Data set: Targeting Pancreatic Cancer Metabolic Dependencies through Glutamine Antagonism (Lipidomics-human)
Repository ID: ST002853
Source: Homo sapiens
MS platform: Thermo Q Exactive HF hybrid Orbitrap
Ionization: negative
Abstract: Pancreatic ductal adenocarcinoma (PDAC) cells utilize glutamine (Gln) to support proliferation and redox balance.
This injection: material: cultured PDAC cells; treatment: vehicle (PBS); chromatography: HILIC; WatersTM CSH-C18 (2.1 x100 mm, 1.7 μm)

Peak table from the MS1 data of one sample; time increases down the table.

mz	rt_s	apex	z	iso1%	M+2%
336.808	1551	4.0e4	-	-	-
278.851	1551	3.1e4	-	-	-
236.928	1551	3.0e4	-	-	-
496.710	1551	2.9e4	-	-	-
512.683	1551	2.8e4	-	-	-
121.485	1551	2.2e4	-	-	-
117.954	1551	1.8e4	-	-	-
156.913	1553	6.7e4	-	-	-
95.968	1553	4.4e4	-	-	-
156.942	1553	4.1e4	-	-	-
169.097	1553	3.0e4	-	-	-
77.776	1553	2.2e4	-	-	-
174.914	1553	1.8e4	-	-	-
160.912	1553	1.8e4	-	-	-
430.738	1554	4.2e4	-	-	-
112.985	1554	2.1e4	-	-	-
392.774	1555	2.9e4	-	-	-
236.796	1555	2.6e4	-	-	-
134.915	1555	1.8e4	-	-	-
116.936	1557	8.8e4	-	-	-
121.530	1557	2.4e4	-	-	-
72.957	1558	4.5e4	-	-	-
72.980	1558	4.3e4	-	-	-
95.967	1558	3.3e4	-	-	-
96.001	1558	3.2e4	-	-	-
121.486	1558	2.5e4	-	-	-
134.914	1558	2.3e4	-	-	-
77.754	1558	2.0e4	-	-	-
116.980	1560	3.8e4	-	-	-
91.005	1560	2.6e4	-	-	-
121.484	1561	2.5e4	-	-	-
121.506	1561	1.8e4	-	-	-
77.753	1561	1.8e4	-	-	-
174.915	1562	1.9e4	-	-	-
77.776	1564	2.1e4	-	-	-
94.963	1565	7.3e4	-	-	-
169.097	1565	3.1e4	-	-	-
91.037	1565	2.6e4	-	-	-
94.975	1565	2.3e4	-	-	-
95.009	1565	2.2e4	-	-	-
76.981	1565	2.0e4	-	-	-
121.531	1566	2.0e4	-	-	-
121.486	1568	2.3e4	-	-	-
458.745	1568	2.1e4	1	20	28
156.951	1568	1.9e4	-	-	-
96.976	1569	5.6e4	-	-	-
178.933	1569	2.6e4	-	-	-
94.996	1571	5.6e4	-	-	-
90.986	1571	5.5e4	-	-	-
376.800	1571	3.0e4	-	-	-
91.036	1571	2.4e4	-	-	-
95.008	1571	2.3e4	-	-	-
114.935	1572	3.4e4	-	-	-
94.963	1573	5.5e4	-	-	-
382.817	1573	2.1e4	-	-	-
260.879	1575	7.5e4	-	-	-
320.834	1575	2.7e4	-	-	-
326.851	1575	2.7e4	-	-	-
169.098	1575	2.6e4	-	-	-
294.854	1575	2.6e4	-	-	-
172.969	1575	2.5e4	-	-	-
442.771	1575	2.2e4	-	-	-
77.753	1575	1.8e4	-	-	-
204.913	1576	8.8e4	-	-	-
178.933	1576	3.6e4	-	-	-
360.826	1576	3.2e4	-	-	-
426.797	1576	2.6e4	-	-	-
91.005	1576	2.5e4	-	-	-
77.776	1576	1.8e4	-	-	-
272.864	1578	2.2e4	-	-	-
191.019	1578	2.0e4	-	-	-
125.899	1579	2.6e4	-	-	-
121.484	1580	1.9e4	-	-	-
90.954	1582	5.3e4	-	-	-
114.937	1582	4.3e4	-	-	-
278.881	1583	4.9e4	-	-	-
157.122	1583	2.1e4	-	-	-
310.877	1583	1.8e4	-	-	-
244.905	1584	4.7e4	-	-	-
121.529	1586	2.1e4	-	-	-
190.918	1586	1.8e4	-	-	-
344.852	1587	3.0e4	-	-	-
121.485	1587	1.8e4	-	-	-
121.529	1589	1.9e4	-	-	-
146.965	1590	5.2e4	-	-	-
154.946	1591	4.8e4	-	-	-
118.932	1591	2.0e4	-	-	-
122.966	1593	5.1e4	-	-	-
114.937	1593	4.9e4	-	-	-
94.997	1593	4.3e4	-	-	-
116.958	1593	4.2e4	-	-	-
77.774	1593	1.8e4	-	-	-
121.526	1595	1.9e4	-	-	-
77.774	1597	1.8e4	-	-	-
154.946	1601	5.3e4	-	-	-
121.484	1601	2.0e4	-	-	-
91.037	1602	2.3e4	-	-	-
146.965	1604	5.6e4	-	-	-
114.935	1604	2.8e4	-	-	-
188.939	1604	2.2e4	-	-	-
121.528	1604	2.0e4	-	-	-
90.985	1605	3.9e4	-	-	-
77.775	1605	1.8e4	-	-	-
106.040	1608	2.7e4	-	-	-
121.483	1608	1.9e4	-	-	-
90.955	1612	5.7e4	-	-	-
114.937	1614	4.4e4	-	-	-
191.019	1615	2.5e4	-	-	-
154.959	1616	3.3e4	-	-	-
121.528	1618	2.1e4	-	-	-
121.484	1620	2.0e4	-	-	-
90.954	1623	5.1e4	-	-	-
154.959	1623	4.3e4	-	-	-
121.528	1623	1.9e4	-	-	-
114.937	1625	4.7e4	-	-	-
168.960	1625	3.6e4	-	-	-
114.935	1625	2.9e4	-	-	-
121.484	1625	2.0e4	-	-	-
195.905	1626	1.7e4	-	-	-
188.939	1627	2.1e4	-	-	-
94.997	1630	3.5e4	-	-	-
121.530	1633	1.8e4	-	-	-
121.529	1636	2.1e4	-	-	-
157.122	1636	2.0e4	-	-	-
121.486	1636	1.8e4	-	-	-
114.937	1637	4.3e4	-	-	-
168.960	1637	3.5e4	-	-	-
118.932	1637	1.9e4	-	-	-
154.946	1639	4.7e4	-	-	-
121.530	1640	2.0e4	-	-	-
125.898	1641	2.4e4	-	-	-
121.486	1641	2.1e4	-	-	-
90.954	1643	5.6e4	-	-	-
93.018	1643	2.5e4	-	-	-
77.754	1644	1.8e4	-	-	-
168.960	1647	3.5e4	-	-	-
93.018	1650	2.3e4	-	-	-
154.959	1653	5.0e4	-	-	-
121.487	1653	2.1e4	-	-	-
77.754	1653	1.8e4	-	-	-
125.899	1654	2.4e4	-	-	-
114.937	1655	5.1e4	-	-	-
191.019	1655	2.2e4	-	-	-
118.932	1659	2.0e4	-	-	-
90.986	1661	5.7e4	-	-	-
91.036	1661	2.7e4	-	-	-
93.018	1661	2.4e4	-	-	-
146.965	1665	4.1e4	-	-	-
90.955	1666	5.9e4	-	-	-
121.485	1666	2.1e4	-	-	-
114.937	1672	5.3e4	-	-	-
154.959	1675	4.9e4	-	-	-
191.019	1675	2.1e4	-	-	-
121.485	1675	2.1e4	-	-	-
112.984	1675	1.8e4	-	-	-
91.005	1679	2.5e4	-	-	-
121.530	1679	2.0e4	-	-	-
114.937	1680	5.5e4	-	-	-
121.529	1682	2.1e4	-	-	-
249.883	1682	2.0e4	-	-	-
154.947	1684	2.6e4	-	-	-
90.986	1686	5.9e4	-	-	-
157.123	1687	2.1e4	-	-	-
121.486	1687	1.9e4	-	-	-
125.899	1690	2.4e4	-	-	-
168.960	1691	4.4e4	-	-	-
90.986	1693	6.0e4	-	-	-
93.018	1693	2.2e4	-	-	-
74.993	1694	3.6e4	-	-	-
114.937	1695	6.3e4	-	-	-
121.530	1695	2.0e4	-	-	-
94.997	1698	4.1e4	-	-	-
121.532	1698	2.0e4	-	-	-
121.487	1700	2.0e4	-	-	-
146.965	1701	3.4e4	-	-	-
90.955	1702	5.4e4	-	-	-
91.006	1702	2.2e4	-	-	-
114.937	1704	5.7e4	-	-	-
125.899	1704	2.0e4	-	-	-
93.018	1705	2.1e4	-	-	-
121.530	1706	2.1e4	-	-	-
121.485	1706	2.0e4	-	-	-
168.960	1708	4.1e4	-	-	-
95.009	1708	2.6e4	-	-	-
154.959	1711	5.3e4	-	-	-
93.018	1713	1.8e4	-	-	-
121.486	1715	2.1e4	-	-	-
93.018	1720	2.1e4	-	-	-
77.752	1722	1.8e4	-	-	-
90.986	1725	6.2e4	-	-	-
154.959	1725	5.3e4	-	-	-
95.008	1725	2.7e4	-	-	-
91.037	1725	2.5e4	-	-	-
121.482	1726	2.0e4	-	-	-
121.531	1729	2.0e4	-	-	-
121.487	1729	2.0e4	-	-	-
191.019	1733	2.2e4	-	-	-
302.866	1734	2.1e4	-	-	-
112.984	1739	2.1e4	-	-	-
121.486	1739	1.8e4	-	-	-
